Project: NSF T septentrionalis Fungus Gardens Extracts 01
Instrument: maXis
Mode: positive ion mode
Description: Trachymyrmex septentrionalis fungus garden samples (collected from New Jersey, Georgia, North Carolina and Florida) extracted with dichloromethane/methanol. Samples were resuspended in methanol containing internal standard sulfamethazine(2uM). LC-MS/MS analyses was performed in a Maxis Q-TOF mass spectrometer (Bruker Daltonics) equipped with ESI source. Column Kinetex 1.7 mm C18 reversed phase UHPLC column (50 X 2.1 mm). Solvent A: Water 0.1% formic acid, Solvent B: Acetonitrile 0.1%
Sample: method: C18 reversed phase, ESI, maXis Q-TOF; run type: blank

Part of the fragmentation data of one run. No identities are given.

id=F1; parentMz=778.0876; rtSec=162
731.957 5,
697.301 6,
695.992 7,
694.994 24,
693.991 100,
675.914 7,
675.005 5,
672.034 7,
665.871 6,
655.184 5,
634.964 6,
634.831 8,
610.064 5,
602.934 8,
586.829 8,
578.872 10,
571.956 9,
570.908 7,
569.042 6,
565.989 11,
558.846 5,
558.195 6,
553.139 9,
552.928 7,
519.192 8,
468.059 7,
467.040 6,
449.954 10,
446.886 5,
445.781 5,
417.936 5,
381.031 7,
380.958 7,
369.125 5,
301.149 6,
292.944 12
$$$$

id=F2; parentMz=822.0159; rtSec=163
822.025 100,
788.342 8,
749.826 8,
709.334 6,
690.897 6,
690.045 9,
689.820 8,
632.025 8,
622.458 9,
618.707 8,
616.959 8,
616.666 11,
601.984 6,
598.823 8,
595.966 7,
593.005 7,
588.141 8,
586.938 7,
578.036 6,
577.983 6,
574.969 8,
560.785 7,
553.753 6,
539.193 10,
523.154 6,
490.817 9,
479.189 9,
454.926 8,
433.959 6,
431.035 12,
418.993 10,
418.955 6,
410.292 7,
282.939 9,
230.071 8,
218.018 7
$$$$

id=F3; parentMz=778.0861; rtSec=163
694.993 17,
694.284 4,
693.989 100,
690.860 7,
687.092 4,
679.962 4,
677.279 7,
648.885 9,
632.821 3,
627.751 7,
626.352 9,
607.495 4,
578.912 6,
567.247 6,
566.010 7,
561.249 7,
551.205 5,
543.335 9,
532.997 11,
515.105 5,
491.860 4,
480.929 7,
440.267 7,
430.973 5,
262.082 7
$$$$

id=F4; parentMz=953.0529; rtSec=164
949.994 12,
940.998 7,
924.040 7,
923.005 11,
922.348 10,
922.269 12,
922.016 100,
907.964 15,
904.012 9,
901.997 17,
882.022 7,
881.960 9,
869.082 12,
822.836 10,
814.024 13,
787.961 12,
751.762 10,
750.935 13,
735.897 8,
725.735 9,
722.659 9,
719.137 10,
710.729 13,
696.895 8,
676.876 7,
609.920 14,
571.019 9,
560.747 7,
552.921 11,
545.949 10,
500.502 9,
481.462 13,
480.480 10,
454.186 9,
395.477 11,
367.933 20
$$$$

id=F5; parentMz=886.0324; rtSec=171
883.091 5,
866.577 8,
851.874 4,
845.969 6,
844.980 20,
843.984 100,
825.966 5,
790.133 7,
773.205 12,
770.819 11,
726.704 8,
703.104 5,
700.240 10,
690.628 6,
680.879 6,
665.798 10,
664.906 8,
659.250 5,
654.895 10,
650.284 7,
644.885 10,
636.889 11,
632.671 12,
625.037 7,
624.704 7,
621.017 11,
617.982 14,
590.455 9,
574.063 7,
565.239 12,
527.891 12,
511.837 10,
470.875 7,
396.169 10,
338.066 15,
217.969 14
$$$$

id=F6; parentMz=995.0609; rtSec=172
924.010 7,
923.016 32,
922.007 100,
921.917 5,
921.822 6,
891.657 5,
888.687 5,
863.966 8,
854.975 5,
838.731 7,
806.883 6,
794.277 4,
793.627 5,
765.072 5,
748.145 5,
739.643 4,
731.800 6,
708.932 6,
704.649 8,
698.045 5,
676.753 7,
670.637 5,
660.824 7,
618.941 4,
605.057 6,
595.025 7,
586.977 5,
580.556 4,
578.908 6,
534.494 11,
533.501 6,
513.196 8,
498.486 8,
470.503 8,
231.125 12,
173.096 10
$$$$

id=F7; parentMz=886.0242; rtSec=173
845.428 6,
845.016 19,
843.985 100,
815.003 9,
810.722 11,
796.777 7,
776.898 5,
690.180 18,
653.041 14,
652.624 8,
637.032 16,
631.053 10,
612.513 11,
611.822 14,
608.894 11,
604.769 9,
596.018 19,
595.029 12,
594.905 7,
593.428 5,
571.123 8,
565.041 9,
526.980 9,
484.979 9,
478.824 16,
468.991 12,
450.469 5,
246.854 26
$$$$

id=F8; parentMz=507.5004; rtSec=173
507.497 36,
498.496 78,
487.020 22,
480.485 81,
477.134 33,
462.989 24,
453.966 26,
451.493 45,
446.131 24,
442.479 100,
435.982 35,
433.943 35,
432.476 50,
432.048 38,
426.023 33,
424.469 72,
414.958 46,
403.068 55,
403.023 23,
392.234 76,
386.476 87,
385.234 39,
371.785 33,
362.960 52,
348.007 26,
342.927 49,
335.939 27,
334.165 25,
330.965 35,
312.964 41,
312.887 37,
263.002 36,
255.020 50,
245.109 32,
196.056 41
$$$$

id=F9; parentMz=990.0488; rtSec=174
923.998 13,
922.013 100,
885.260 14,
875.013 13,
858.025 9,
847.836 10,
834.981 13,
818.970 9,
817.877 11,
808.309 10,
798.948 13,
792.009 12,
789.975 15,
772.781 9,
744.222 14,
742.727 11,
737.362 10,
737.144 10,
734.749 11,
700.736 13,
670.104 10,
656.787 9,
646.869 12,
600.853 12,
584.922 10,
581.373 9,
576.909 9,
570.741 9,
563.181 12,
536.113 10,
531.499 16,
527.511 15,
526.512 19,
502.108 9,
458.663 15,
416.418 12
$$$$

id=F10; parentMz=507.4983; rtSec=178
498.501 42,
489.914 35,
489.505 44,
472.964 35,
469.029 32,
460.256 30,
451.984 50,
451.501 100,
442.488 47,
433.942 63,
433.477 41,
424.469 64,
414.469 50,
404.495 39,
395.474 46,
368.978 55,
363.107 39,
351.053 42,
331.975 38,
313.017 28,
302.975 56,
301.011 37,
300.009 36,
299.937 36,
297.096 28,
294.964 28,
273.052 37,
248.918 35,
233.074 39,
207.064 41
$$$$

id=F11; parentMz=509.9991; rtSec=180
507.492 26,
489.484 20,
480.482 41,
458.936 13,
455.935 26,
453.970 24,
451.489 100,
445.185 17,
442.503 24,
442.478 29,
439.130 21,
433.476 34,
431.943 22,
424.475 42,
423.277 16,
414.499 21,
413.259 17,
395.478 57,
386.477 51,
385.018 16,
377.978 19,
370.877 33,
368.972 25,
334.101 16,
322.951 25,
321.928 16,
316.946 13,
314.204 24,
312.956 44,
292.980 20,
213.013 14,
193.985 17,
180.979 19
$$$$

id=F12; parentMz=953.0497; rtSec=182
950.099 10,
941.927 10,
941.015 15,
922.010 100,
920.579 6,
902.030 7,
901.982 9,
882.870 7,
789.984 7,
773.815 6,
766.679 10,
742.684 7,
712.867 12,
710.848 11,
657.977 11,
640.912 11,
622.175 7,
607.133 8,
596.743 8,
507.517 12,
498.991 13,
498.498 7,
491.989 11,
489.047 6,
480.479 11,
453.871 7,
451.500 11,
450.960 8,
442.492 22,
404.987 8,
395.486 9,
386.470 9,
361.000 15,
353.270 6,
296.976 9,
193.054 11
$$$$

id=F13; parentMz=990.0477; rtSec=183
952.112 14,
922.070 26,
922.004 100,
921.219 11,
891.005 16,
879.310 13,
873.037 13,
859.456 11,
855.222 13,
789.981 16,
737.312 18,
717.830 13,
716.930 14,
715.763 14,
705.009 12,
701.752 13,
699.745 10,
690.904 11,
684.885 13,
659.854 10,
655.904 12,
628.953 10,
621.007 20,
606.719 12,
587.987 13,
566.877 10,
535.514 12,
530.008 13,
527.504 17,
526.501 12,
441.973 23,
439.086 10,
439.005 11,
422.959 18,
413.190 11,
399.082 12
$$$$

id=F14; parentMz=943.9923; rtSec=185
943.989 100,
931.353 2,
922.010 5,
903.191 2,
903.015 4,
902.046 8,
812.731 4,
790.975 3,
760.135 4,
752.344 2,
749.619 3,
726.849 3,
721.044 3,
716.807 3,
615.134 3,
615.055 3,
610.890 3,
606.821 3,
606.200 2,
565.972 3,
564.666 2,
563.403 2,
539.867 3,
538.071 3,
532.968 3,
507.483 3,
499.010 4,
496.828 4,
480.984 5,
425.115 6,
424.467 17,
410.027 3,
408.866 3,
394.829 2,
381.056 3,
366.028 3
$$$$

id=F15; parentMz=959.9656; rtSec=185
957.992 100,
950.000 4,
901.992 12,
872.669 7,
830.988 5,
829.250 5,
822.856 8,
821.074 7,
800.041 8,
798.660 10,
795.819 8,
795.784 6,
791.985 6,
766.137 5,
758.400 8,
716.412 4,
714.102 6,
710.070 6,
688.660 5,
672.085 6,
671.113 5,
668.643 7,
667.136 4,
646.695 10,
632.765 8,
613.343 7,
613.299 5,
581.940 5,
563.787 5,
562.862 8,
507.503 5,
480.984 9,
480.488 20,
433.957 7,
402.998 11,
397.960 9
$$$$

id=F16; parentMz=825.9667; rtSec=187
825.964 100,
824.037 2,
823.062 3,
823.021 5,
822.025 9,
802.199 3,
768.291 2,
709.908 2,
693.976 2,
693.943 2,
691.123 1,
652.216 2,
650.992 1,
631.060 3,
628.205 2,
620.849 1,
594.777 3,
526.789 2,
513.783 2,
508.821 1,
485.695 2,
470.841 1,
461.081 1,
440.654 2,
414.275 2,
410.895 2,
391.023 2
$$$$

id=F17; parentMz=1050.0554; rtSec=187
1048.012 21,
1042.058 17,
1037.676 14,
1015.931 18,
960.948 16,
943.059 12,
924.022 11,
922.991 12,
922.073 10,
922.004 100,
919.812 10,
913.049 12,
881.977 17,
856.933 13,
851.871 12,
843.632 10,
816.251 14,
804.906 14,
793.039 10,
783.096 10,
782.129 10,
742.916 16,
734.911 10,
706.554 11,
702.019 18,
672.849 12,
666.842 19,
656.938 19,
648.901 10,
623.754 10,
608.833 18,
537.498 19,
534.511 20,
309.198 13,
260.087 16,
219.215 11
$$$$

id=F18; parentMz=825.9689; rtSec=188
825.967 100,
823.039 2,
822.003 3,
790.997 1,
752.578 2,
717.995 3,
710.819 1,
693.961 4,
638.017 2,
637.888 2,
632.934 1,
632.151 2,
627.800 1,
627.220 1,
599.011 1,
582.903 2,
573.133 2,
570.972 1,
570.801 2,
566.710 1,
548.777 2,
525.548 3,
512.014 3,
511.218 2,
474.993 2,
451.996 2,
420.914 2,
420.864 2,
311.060 2
$$$$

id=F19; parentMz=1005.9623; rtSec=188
1005.975 100,
999.041 7,
945.010 5,
943.992 93,
928.910 6,
925.510 8,
923.002 8,
922.003 27,
898.972 12,
879.058 9,
846.926 5,
840.070 6,
822.018 8,
814.953 9,
790.593 8,
754.786 12,
738.842 8,
736.022 6,
727.011 9,
681.697 6,
676.846 7,
670.948 7,
659.267 11,
656.104 6,
652.757 6,
607.168 9,
587.161 9,
584.841 10,
552.745 6,
546.544 20,
540.972 10,
539.260 5,
504.897 9,
491.827 11,
399.260 8,
236.126 10
$$$$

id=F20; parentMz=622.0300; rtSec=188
622.027 100,
606.999 4,
588.299 3,
583.327 4,
572.978 5,
560.009 4,
553.754 5,
539.996 9,
504.939 3,
494.863 6,
479.008 3,
477.993 9,
467.997 4,
455.974 10,
440.216 4,
426.789 7,
413.975 8,
410.810 4,
399.942 3,
392.055 5,
370.920 4,
359.253 5,
317.059 6,
311.960 13,
292.972 5,
284.986 5,
266.900 6,
247.084 8,
231.125 6,
229.073 4
$$$$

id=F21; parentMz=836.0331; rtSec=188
836.030 55,
834.420 8,
810.050 6,
809.025 5,
807.998 100,
762.891 5,
732.865 5,
715.935 5,
703.112 5,
690.801 4,
677.289 5,
676.963 5,
675.973 12,
659.451 9,
654.678 3,
645.009 7,
574.069 6,
562.862 6,
559.870 7,
539.953 5,
513.037 9,
512.941 9,
492.914 11,
489.263 4,
447.960 6,
446.028 4,
341.255 11,
327.235 8,
324.079 7
$$$$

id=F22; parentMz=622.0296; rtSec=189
622.028 100,
619.894 5,
564.241 6,
558.014 9,
545.956 3,
543.954 4,
541.016 6,
540.005 17,
529.322 5,
518.058 5,
505.267 3,
477.982 4,
456.003 4,
446.944 6,
441.916 4,
439.134 7,
424.729 4,
420.897 3,
415.969 5,
413.970 6,
405.149 8,
396.875 5,
364.130 4,
361.206 5,
354.857 5,
333.956 4,
251.035 4,
231.923 2
$$$$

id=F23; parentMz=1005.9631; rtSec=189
1005.967 100,
985.944 8,
979.939 11,
945.981 9,
944.986 26,
943.998 55,
923.010 13,
922.985 10,
922.076 11,
922.013 54,
901.998 11,
886.506 11,
873.008 11,
869.018 7,
855.038 11,
843.119 10,
795.996 8,
786.854 9,
778.849 11,
758.015 8,
757.944 7,
733.016 7,
687.770 13,
683.237 12,
641.790 11,
576.810 12,
547.524 23,
542.563 10,
520.923 11,
487.940 16,
478.763 10,
464.923 15,
443.044 13,
411.113 12,
337.261 16,
225.105 10
$$$$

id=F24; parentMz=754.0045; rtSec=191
740.693 4,
729.818 5,
717.053 4,
716.953 3,
713.958 47,
712.948 15,
711.960 100,
665.304 4,
655.995 5,
645.197 4,
599.958 4,
589.048 4,
581.298 5,
581.096 5,
579.938 10,
576.721 4,
575.068 3,
572.972 5,
570.964 5,
561.981 7,
552.004 3,
550.982 5,
541.017 5,
535.799 6,
523.959 4,
509.164 4,
476.245 5,
467.919 5,
446.923 7,
412.006 7,
402.116 3,
399.933 5,
397.866 8,
372.917 8,
363.061 3,
257.047 6
$$$$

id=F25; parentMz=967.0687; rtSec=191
953.766 6,
943.967 7,
923.027 22,
922.010 100,
901.985 12,
838.909 15,
832.376 7,
817.329 10,
808.002 7,
790.858 8,
773.866 7,
766.916 8,
734.677 11,
733.795 10,
732.927 10,
730.844 8,
728.934 7,
725.672 10,
713.608 8,
709.211 7,
701.337 10,
690.911 10,
675.043 15,
672.910 6,
645.752 8,
641.647 8,
546.867 7,
528.635 18,
526.139 13,
510.489 10,
485.992 12,
482.984 14,
453.194 8,
446.223 10,
350.753 11,
239.087 13
$$$$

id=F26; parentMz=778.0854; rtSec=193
723.175 8,
721.290 12,
697.980 8,
695.033 13,
694.985 17,
694.116 5,
693.992 100,
684.947 5,
677.786 4,
665.241 6,
652.725 5,
641.845 6,
613.087 8,
612.693 8,
597.930 5,
590.999 5,
580.718 4,
576.813 5,
571.958 8,
552.971 4,
548.901 5,
523.131 7,
515.992 7,
511.383 6,
505.863 5,
473.821 7,
470.975 5,
470.915 7,
436.176 9,
419.093 6,
380.053 5,
371.171 8,
366.854 7,
361.023 9,
301.106 6,
274.970 7
$$$$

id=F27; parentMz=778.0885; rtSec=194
756.024 10,
733.925 12,
724.943 6,
695.155 6,
694.992 15,
693.996 100,
690.016 8,
686.501 8,
685.163 9,
654.559 6,
652.283 6,
632.799 7,
632.027 10,
627.704 6,
623.008 9,
619.321 8,
605.313 8,
602.913 10,
590.987 9,
579.994 11,
574.680 6,
573.228 10,
570.789 6,
565.926 8,
562.825 9,
544.823 7,
539.155 8,
530.591 9,
508.407 13,
505.847 9,
504.807 11,
464.867 6,
405.100 6,
398.864 6,
355.816 8,
331.224 12
$$$$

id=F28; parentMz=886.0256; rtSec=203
882.564 4,
877.674 6,
864.655 4,
850.534 5,
844.988 31,
843.978 100,
827.830 5,
755.277 8,
746.951 6,
729.860 9,
728.142 8,
710.823 4,
710.458 7,
709.942 7,
706.945 6,
690.833 10,
686.933 6,
656.155 13,
647.773 12,
635.309 6,
634.881 5,
620.076 6,
614.838 5,
583.752 5,
562.686 8,
523.039 6,
496.797 9,
461.108 6,
457.059 6,
452.010 6,
445.028 6,
427.236 6,
386.089 11,
367.930 13,
357.855 13,
308.897 7
$$$$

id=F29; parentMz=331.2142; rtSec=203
331.215 100,
329.195 11,
316.000 5,
315.095 10,
313.199 35,
295.195 11,
289.139 13,
285.057 12,
249.105 10,
248.082 16,
230.987 8,
222.049 8,
220.933 15,
215.838 9,
205.125 5,
203.177 17
$$$$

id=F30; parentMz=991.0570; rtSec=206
923.010 10,
922.017 100,
910.941 8,
881.901 6,
861.355 8,
824.621 10,
822.926 8,
822.811 8,
820.930 8,
808.727 7,
776.045 7,
770.677 6,
769.033 12,
757.682 8,
741.966 7,
738.999 10,
728.774 12,
716.797 7,
710.811 8,
706.931 9,
691.232 9,
674.655 14,
673.089 15,
672.510 14,
665.714 12,
660.702 6,
630.721 8,
598.720 10,
560.653 7,
535.504 10,
455.049 9,
416.904 9,
391.002 8,
275.063 15,
213.073 10,
186.805 6
$$$$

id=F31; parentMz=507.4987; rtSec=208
505.319 19,
488.488 24,
472.158 13,
460.494 28,
453.949 39,
451.489 18,
441.112 32,
434.936 13,
433.934 31,
432.464 19,
421.182 13,
417.957 21,
417.047 14,
395.904 14,
395.482 100,
391.934 17,
387.042 19,
386.981 15,
385.186 22,
372.960 25,
371.957 20,
371.038 16,
370.133 13,
360.928 21,
355.004 19,
342.889 17,
331.107 22,
321.961 27,
320.912 17,
313.960 22,
286.136 16,
211.062 23
$$$$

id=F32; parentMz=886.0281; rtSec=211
845.997 7,
844.964 11,
843.990 100,
828.136 10,
812.578 8,
734.018 12,
733.055 10,
723.843 9,
712.242 15,
710.784 9,
707.123 9,
691.908 8,
672.941 11,
645.994 9,
634.851 13,
627.075 11,
626.957 8,
623.063 8,
620.970 8,
603.832 12,
593.523 15,
560.666 10,
549.004 11,
544.875 9,
532.505 21,
490.963 7,
469.207 9,
465.189 18,
435.164 14,
423.331 11,
421.963 9,
416.172 8,
392.791 8,
373.104 14,
346.203 12,
296.236 13
$$$$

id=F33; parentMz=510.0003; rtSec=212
507.570 56,
507.497 72,
495.325 55,
477.157 62,
466.320 59,
464.867 65,
454.011 47,
451.487 91,
447.355 47,
442.486 62,
437.383 43,
433.465 62,
426.476 96,
424.471 100,
404.963 43,
404.491 78,
395.479 42,
391.037 55,
386.974 45,
368.968 46,
360.925 46,
336.914 63,
321.019 51,
315.971 41,
291.040 63,
254.894 58,
224.049 53,
187.095 56
$$$$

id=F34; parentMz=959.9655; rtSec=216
957.994 100,
950.484 6,
941.454 9,
926.752 6,
922.014 7,
902.005 14,
880.900 4,
860.391 8,
837.162 5,
825.980 7,
816.961 6,
805.953 7,
805.050 10,
795.918 4,
765.286 6,
754.763 8,
725.144 9,
724.207 9,
710.899 8,
699.187 9,
683.010 4,
681.898 5,
657.870 7,
654.974 5,
627.870 7,
624.979 11,
619.897 6,
596.619 7,
564.234 7,
516.491 10,
514.026 9,
458.874 4,
441.177 7,
386.986 10,
376.315 4,
338.840 5
$$$$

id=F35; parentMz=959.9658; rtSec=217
959.967 8,
957.985 100,
947.302 6,
943.995 6,
940.975 6,
918.384 6,
903.975 6,
903.016 6,
902.012 9,
859.296 4,
837.856 7,
827.827 5,
801.984 7,
797.006 5,
795.175 7,
794.927 5,
789.989 10,
774.353 5,
716.779 6,
680.930 5,
674.845 5,
662.107 7,
633.104 6,
625.235 5,
616.793 4,
600.769 7,
577.105 12,
548.757 8,
542.781 5,
519.716 5,
480.482 10,
451.491 11,
436.961 7,
424.474 9,
376.940 6,
196.124 8
$$$$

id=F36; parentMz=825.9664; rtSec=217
825.966 100,
824.036 2,
822.012 14,
791.347 4,
783.918 2,
733.427 3,
724.864 2,
695.950 2,
694.960 3,
693.942 4,
690.920 2,
654.899 2,
619.195 2,
617.900 3,
615.074 3,
607.402 2,
602.231 2,
581.978 3,
580.793 3,
579.604 3,
521.965 3,
518.997 2,
496.028 2,
489.708 3,
488.715 4,
485.089 4,
484.488 2,
469.934 3,
465.776 3,
458.951 4,
451.923 3,
446.989 2,
428.262 2,
408.057 2,
366.274 3,
324.955 2
$$$$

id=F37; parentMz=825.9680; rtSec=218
825.964 100,
824.012 3,
823.300 3,
823.009 3,
822.018 7,
791.212 2,
791.139 2,
790.514 2,
774.767 2,
750.868 2,
722.165 2,
719.061 2,
653.469 2,
612.041 2,
590.902 2,
583.929 2,
582.934 2,
530.695 4,
516.000 3,
503.905 3,
495.099 3,
492.061 2,
490.944 3,
484.936 4,
478.931 4,
477.714 4,
419.010 2,
408.009 2,
386.022 3,
381.023 4,
325.058 3,
319.024 2,
302.132 3,
268.156 3,
256.941 4,
189.035 4
$$$$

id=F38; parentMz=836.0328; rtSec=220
836.029 100,
809.007 19,
807.999 82,
772.029 8,
756.383 5,
750.695 8,
740.911 3,
732.913 6,
730.116 6,
712.968 4,
708.935 11,
695.204 6,
655.376 6,
652.799 5,
623.054 4,
622.033 4,
606.806 5,
602.802 5,
601.003 8,
591.917 5,
579.259 8,
571.027 9,
564.942 6,
563.966 9,
558.587 6,
506.813 7,
479.008 3,
474.380 6,
426.968 6,
395.132 6,
381.182 8,
307.842 8,
304.897 6,
265.144 8,
217.077 6
$$$$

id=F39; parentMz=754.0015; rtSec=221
714.946 5,
713.956 28,
712.962 12,
711.954 100,
679.117 3,
662.333 4,
657.423 3,
597.935 3,
592.263 3,
569.136 4,
567.510 4,
555.101 4,
541.312 4,
540.878 4,
539.208 3,
529.704 5,
522.653 3,
522.609 4,
493.092 4,
473.048 4,
467.930 3,
430.211 5,
430.031 3,
373.933 3,
358.250 4,
335.220 4,
309.891 4
$$$$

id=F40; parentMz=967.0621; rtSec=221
962.292 11,
924.009 24,
923.048 14,
922.998 23,
922.005 100,
921.342 16,
893.729 19,
871.700 10,
840.074 13,
825.082 14,
807.998 22,
800.261 12,
794.578 10,
754.002 11,
730.960 19,
714.845 11,
714.753 10,
701.896 16,
696.837 16,
657.127 11,
637.125 10,
603.812 12,
578.803 15,
576.847 11,
573.139 17,
546.923 12,
545.951 11,
512.994 10,
471.038 15,
438.945 18,
433.118 11,
378.069 19,
343.011 12,
341.307 17,
291.220 19,
191.945 16
$$$$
